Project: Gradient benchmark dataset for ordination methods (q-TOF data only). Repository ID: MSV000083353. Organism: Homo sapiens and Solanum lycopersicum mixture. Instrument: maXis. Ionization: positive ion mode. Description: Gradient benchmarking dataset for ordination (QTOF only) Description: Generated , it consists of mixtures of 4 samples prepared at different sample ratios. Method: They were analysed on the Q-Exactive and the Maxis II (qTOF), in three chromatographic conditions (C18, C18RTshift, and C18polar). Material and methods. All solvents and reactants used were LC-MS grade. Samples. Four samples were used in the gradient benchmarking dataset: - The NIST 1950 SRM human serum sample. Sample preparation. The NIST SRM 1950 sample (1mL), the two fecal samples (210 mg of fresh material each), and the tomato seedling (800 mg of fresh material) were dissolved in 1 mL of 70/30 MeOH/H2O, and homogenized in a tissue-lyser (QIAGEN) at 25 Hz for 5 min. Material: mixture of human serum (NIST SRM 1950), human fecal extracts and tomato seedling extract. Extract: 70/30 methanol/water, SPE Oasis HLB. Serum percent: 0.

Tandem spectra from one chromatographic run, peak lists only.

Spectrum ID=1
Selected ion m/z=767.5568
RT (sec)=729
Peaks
115.072 / 11%
123.119 / 19%
133.101 / 29%
145.104 / 10%
147.118 / 16%
149.098 / 16%
159.119 / 18%
179.142 / 19%
184.073 / 100%
195.005 / 14%
203.142 / 11%
207.140 / 13%
219.174 / 70%
220.179 / 15%
247.200 / 11%
275.201 / 84%
276.203 / 11%
313.272 / 67%
314.269 / 12%
335.249 / 13%
349.238 / 20%
350.236 / 12%
491.265 / 65%
519.288 / 24%
587.393 / 10%
587.468 / 77%
588.471 / 16%
653.462 / 14%

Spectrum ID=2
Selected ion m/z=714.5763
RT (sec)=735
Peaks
233.226 / 8%
250.252 / 12%
262.253 / 100%
263.257 / 26%
272.258 / 7%
280.266 / 11%
504.481 / 5%
516.474 / 11%
517.486 / 5%
534.485 / 8%
535.486 / 4%

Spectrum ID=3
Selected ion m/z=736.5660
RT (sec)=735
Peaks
184.072 / 100%
264.273 / 24%
304.270 / 72%
335.257 / 51%
482.322 / 35%
564.529 / 36%
623.434 / 26%
627.462 / 73%
628.466 / 28%
733.470 / 24%

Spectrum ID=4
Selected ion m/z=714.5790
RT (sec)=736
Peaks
233.227 / 5%
245.227 / 4%
250.253 / 12%
262.253 / 100%
263.256 / 19%
272.258 / 5%
280.264 / 12%
516.478 / 14%
517.481 / 5%
518.492 / 5%
534.488 / 8%

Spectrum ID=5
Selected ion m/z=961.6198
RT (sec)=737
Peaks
173.129 / 10%
337.280 / 11%
338.271 / 10%
347.104 / 12%
405.143 / 9%
521.309 / 10%
681.346 / 100%
682.342 / 22%
683.288 / 9%
683.359 / 78%
684.356 / 32%
685.368 / 17%
734.516 / 9%
736.466 / 10%
736.527 / 18%
737.534 / 15%
799.536 / 30%
800.534 / 17%

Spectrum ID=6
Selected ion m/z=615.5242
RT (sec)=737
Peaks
95.082 / 28%
107.083 / 34%
109.099 / 26%
121.100 / 24%
131.087 / 22%
133.102 / 47%
135.116 / 34%
147.113 / 43%
148.119 / 22%
149.132 / 33%
173.135 / 22%
175.149 / 33%
187.149 / 33%
189.162 / 54%
217.194 / 24%
245.224 / 27%
259.204 / 50%
261.217 / 50%
262.222 / 30%
263.238 / 30%
275.234 / 22%
335.259 / 100%
337.275 / 69%
339.287 / 31%
523.447 / 25%
541.457 / 32%
597.487 / 64%
598.494 / 32%

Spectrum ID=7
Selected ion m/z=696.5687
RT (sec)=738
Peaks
233.226 / 4%
245.224 / 6%
250.256 / 11%
262.253 / 100%
263.259 / 18%
280.263 / 9%
516.474 / 9%
518.494 / 6%

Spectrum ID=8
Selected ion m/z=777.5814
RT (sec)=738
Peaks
95.085 / 14%
121.101 / 19%
133.097 / 17%
135.116 / 17%
145.098 / 13%
161.134 / 15%
183.119 / 12%
184.073 / 25%
243.213 / 15%
259.200 / 13%
261.222 / 40%
279.228 / 13%
291.222 / 12%
303.237 / 14%
305.238 / 13%
335.258 / 100%
336.260 / 24%
337.273 / 99%
338.279 / 21%
345.240 / 14%
369.241 / 14%
371.264 / 19%
389.267 / 13%
597.482 / 15%
615.509 / 24%
616.504 / 23%
653.474 / 21%
667.444 / 18%

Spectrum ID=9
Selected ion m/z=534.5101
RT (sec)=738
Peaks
95.083 / 4%
233.229 / 5%
245.225 / 5%
250.255 / 14%
251.257 / 6%
262.254 / 100%
263.258 / 16%
264.257 / 4%
280.264 / 13%
282.284 / 5%

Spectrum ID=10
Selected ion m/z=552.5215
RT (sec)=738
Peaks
107.085 / 8%
119.086 / 11%
123.115 / 13%
133.100 / 14%
135.118 / 10%
145.098 / 15%
147.118 / 7%
157.105 / 9%
159.118 / 10%
161.131 / 7%
171.112 / 7%
173.126 / 7%
175.147 / 9%
180.092 / 6%
182.102 / 7%
197.117 / 7%
211.153 / 9%
212.152 / 7%
223.151 / 11%
233.223 / 7%
245.227 / 12%
250.254 / 22%
262.253 / 100%
263.247 / 11%
264.252 / 6%
280.268 / 11%
534.494 / 6%
550.634 / 10%

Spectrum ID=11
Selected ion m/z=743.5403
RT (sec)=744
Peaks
119.082 / 7%
157.174 / 5%
184.073 / 63%
225.097 / 7%
262.254 / 100%
263.252 / 21%
272.249 / 6%
280.267 / 12%
337.116 / 6%
354.191 / 11%
355.201 / 19%
387.190 / 8%
401.205 / 6%
414.215 / 26%
415.212 / 8%
416.205 / 13%
425.250 / 9%
426.217 / 8%
428.212 / 10%
429.207 / 13%
516.478 / 14%
534.502 / 10%
535.487 / 15%
571.467 / 7%
608.413 / 11%
628.462 / 16%
696.565 / 10%
740.544 / 9%

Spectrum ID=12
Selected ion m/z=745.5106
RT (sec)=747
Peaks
101.024 / 10%
123.116 / 10%
175.132 / 10%
184.073 / 100%
185.076 / 27%
209.081 / 8%
237.115 / 7%
250.260 / 9%
262.253 / 57%
263.263 / 14%
280.259 / 11%
306.316 / 17%
324.331 / 7%
355.206 / 9%
389.155 / 7%
414.213 / 12%
426.226 / 7%
491.212 / 14%
491.258 / 56%
492.260 / 14%
495.293 / 28%
496.299 / 9%
550.519 / 34%
551.528 / 8%
573.484 / 8%
603.552 / 7%
611.426 / 7%
621.482 / 15%

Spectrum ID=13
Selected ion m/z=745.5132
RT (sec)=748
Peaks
184.073 / 31%
237.225 / 4%
262.251 / 6%
307.227 / 5%
311.261 / 7%
324.327 / 5%
469.283 / 6%
491.260 / 100%
492.266 / 31%
493.269 / 7%
495.294 / 43%
496.293 / 14%
550.516 / 6%
617.461 / 5%

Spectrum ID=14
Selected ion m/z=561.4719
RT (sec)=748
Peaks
107.085 / 10%
109.100 / 9%
121.102 / 18%
131.087 / 10%
135.114 / 25%
145.100 / 13%
147.118 / 15%
149.131 / 17%
159.115 / 9%
163.149 / 11%
187.147 / 10%
201.165 / 13%
205.195 / 17%
215.180 / 29%
219.174 / 11%
233.190 / 33%
234.194 / 10%
247.131 / 41%
247.204 / 9%
303.154 / 19%
307.226 / 42%
311.259 / 34%
313.280 / 12%
469.403 / 13%
487.420 / 8%
543.444 / 20%
544.444 / 10%
559.396 / 100%

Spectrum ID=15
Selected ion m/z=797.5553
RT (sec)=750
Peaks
133.104 / 9%
184.074 / 100%
185.082 / 13%
517.292 / 25%
518.281 / 9%
519.299 / 18%
538.524 / 19%
539.517 / 11%
559.419 / 9%
668.458 / 21%
668.526 / 9%
795.497 / 82%

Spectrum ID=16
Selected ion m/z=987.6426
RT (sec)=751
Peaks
681.344 / 100%
682.347 / 31%
709.370 / 50%

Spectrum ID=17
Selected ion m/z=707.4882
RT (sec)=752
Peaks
109.099 / 23%
121.098 / 13%
134.981 / 55%
161.141 / 8%
167.092 / 7%
169.023 / 8%
184.074 / 100%
185.074 / 9%
187.035 / 8%
187.151 / 9%
223.067 / 8%
261.226 / 15%
287.008 / 12%
298.109 / 9%
299.056 / 9%
357.080 / 16%
358.080 / 8%
360.021 / 11%
451.217 / 8%
571.473 / 14%
572.470 / 7%
573.486 / 27%
574.493 / 12%
593.457 / 16%
594.455 / 29%
595.461 / 53%
596.466 / 17%
705.446 / 17%

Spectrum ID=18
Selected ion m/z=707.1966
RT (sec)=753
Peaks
134.982 / 100%
167.056 / 41%
184.071 / 83%
223.062 / 39%
224.060 / 21%
225.044 / 21%
225.063 / 31%
285.016 / 27%
287.006 / 33%
299.069 / 51%
300.063 / 27%
301.060 / 50%
302.063 / 24%
355.071 / 84%
356.071 / 62%
357.063 / 90%
358.068 / 54%
359.062 / 21%
360.028 / 32%
361.028 / 44%
372.108 / 20%
373.097 / 20%
431.088 / 26%
451.223 / 20%
573.485 / 27%
593.452 / 27%
595.472 / 94%
596.473 / 47%

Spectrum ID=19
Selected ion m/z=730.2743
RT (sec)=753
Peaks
134.977 / 9%
147.117 / 7%
159.115 / 7%
184.073 / 100%
225.046 / 9%
242.855 / 5%
321.241 / 6%
355.077 / 10%
359.029 / 16%
360.029 / 10%
449.199 / 6%
505.396 / 5%
598.471 / 6%
619.468 / 9%
621.487 / 6%

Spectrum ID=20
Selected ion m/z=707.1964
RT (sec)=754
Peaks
134.980 / 18%
167.055 / 29%
184.072 / 26%
223.064 / 65%
224.067 / 20%
225.050 / 34%
226.050 / 15%
227.042 / 18%
285.011 / 40%
286.013 / 24%
287.008 / 27%
299.062 / 57%
300.063 / 38%
301.060 / 42%
302.061 / 20%
355.071 / 76%
356.073 / 52%
357.068 / 100%
358.070 / 28%
359.032 / 48%
359.067 / 17%
360.029 / 43%
361.027 / 51%
362.031 / 17%
373.094 / 19%
431.085 / 21%
573.489 / 12%
595.471 / 31%

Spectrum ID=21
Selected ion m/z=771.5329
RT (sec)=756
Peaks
91.039 / 6%
107.081 / 7%
109.102 / 8%
127.037 / 6%
161.123 / 7%
179.144 / 10%
184.072 / 72%
185.042 / 6%
185.076 / 9%
243.083 / 10%
277.181 / 19%
277.220 / 15%
309.246 / 12%
310.245 / 9%
313.277 / 22%
335.254 / 13%
336.258 / 6%
471.302 / 6%
493.277 / 100%
494.287 / 26%
519.235 / 6%
519.292 / 84%
520.294 / 37%
521.302 / 9%
589.482 / 14%
613.449 / 6%
645.466 / 6%
769.479 / 16%

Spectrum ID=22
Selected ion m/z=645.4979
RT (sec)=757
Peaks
96.084 / 17%
111.117 / 18%
112.077 / 25%
135.115 / 34%
137.050 / 31%
137.063 / 31%
138.060 / 21%
149.091 / 23%
175.149 / 24%
189.128 / 17%
203.182 / 22%
204.181 / 22%
221.191 / 24%
231.173 / 28%
247.133 / 19%
249.189 / 41%
277.183 / 51%
278.181 / 27%
279.201 / 18%
295.199 / 32%
333.200 / 100%
334.186 / 16%
345.257 / 22%
389.231 / 89%
390.226 / 28%
559.393 / 32%
643.505 / 26%

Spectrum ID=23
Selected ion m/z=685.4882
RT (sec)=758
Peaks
97.101 / 9%
104.106 / 9%
135.115 / 11%
169.027 / 23%
175.150 / 9%
225.043 / 16%
237.227 / 12%
261.220 / 21%
264.267 / 21%
277.184 / 10%
299.058 / 10%
311.250 / 16%
311.276 / 12%
312.262 / 11%
335.260 / 10%
337.269 / 14%
349.201 / 100%
350.199 / 18%
351.213 / 12%
355.066 / 14%
359.028 / 25%
361.034 / 11%
405.226 / 82%
570.460 / 10%
571.472 / 30%
572.477 / 9%
573.491 / 79%
574.497 / 16%

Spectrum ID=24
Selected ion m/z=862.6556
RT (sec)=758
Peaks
252.273 / 9%
264.269 / 100%
265.269 / 19%
282.281 / 11%
490.488 / 5%
502.497 / 13%
520.513 / 37%
521.517 / 13%
845.618 / 4%

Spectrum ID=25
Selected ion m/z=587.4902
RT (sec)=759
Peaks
95.085 / 41%
107.085 / 24%
109.100 / 51%
119.085 / 36%
121.100 / 44%
123.116 / 37%
133.100 / 49%
135.115 / 60%
145.102 / 24%
147.117 / 55%
149.132 / 38%
159.117 / 41%
161.133 / 44%
173.132 / 46%
175.147 / 30%
187.147 / 25%
191.179 / 23%
215.180 / 25%
217.197 / 25%
259.206 / 25%
261.221 / 67%
309.242 / 100%
335.259 / 81%
337.272 / 30%
495.421 / 38%
513.429 / 37%
569.457 / 78%
570.462 / 30%

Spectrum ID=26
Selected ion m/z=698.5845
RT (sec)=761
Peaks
239.234 / 5%
262.254 / 100%
263.256 / 16%
280.260 / 19%
337.265 / 5%
488.482 / 5%
573.471 / 8%
680.542 / 4%
696.513 / 5%

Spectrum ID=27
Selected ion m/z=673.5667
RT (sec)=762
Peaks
95.079 / 9%
109.101 / 9%
135.122 / 9%
145.100 / 9%
147.111 / 14%
149.130 / 10%
181.122 / 6%
207.138 / 8%
213.168 / 9%
214.169 / 7%
225.179 / 6%
227.142 / 16%
233.197 / 7%
239.180 / 7%
242.158 / 6%
243.170 / 7%
245.151 / 10%
255.218 / 7%
309.258 / 58%
310.262 / 14%
320.239 / 7%
337.251 / 37%
338.256 / 19%
355.261 / 100%
356.265 / 33%
357.284 / 7%
561.489 / 10%
671.492 / 14%

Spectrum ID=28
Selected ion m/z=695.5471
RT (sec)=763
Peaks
80.947 / 40%
107.096 / 39%
137.097 / 42%
190.900 / 59%
256.264 / 44%
262.255 / 48%
311.259 / 38%
337.241 / 45%
395.255 / 47%
552.543 / 100%
553.546 / 52%
597.486 / 91%
693.474 / 38%
693.610 / 41%

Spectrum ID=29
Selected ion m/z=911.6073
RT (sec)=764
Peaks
149.004 / 31%
283.025 / 100%
305.984 / 30%
341.297 / 32%
655.330 / 73%
656.333 / 25%
659.382 / 40%
771.501 / 29%

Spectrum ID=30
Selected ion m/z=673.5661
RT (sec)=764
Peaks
125.095 / 4%
145.098 / 8%
149.131 / 7%
199.147 / 5%
215.179 / 8%
227.142 / 6%
245.155 / 17%
265.249 / 5%
309.258 / 51%
310.262 / 13%
319.245 / 7%
337.251 / 37%
338.259 / 9%
355.263 / 100%
356.265 / 23%
357.275 / 7%
373.276 / 6%
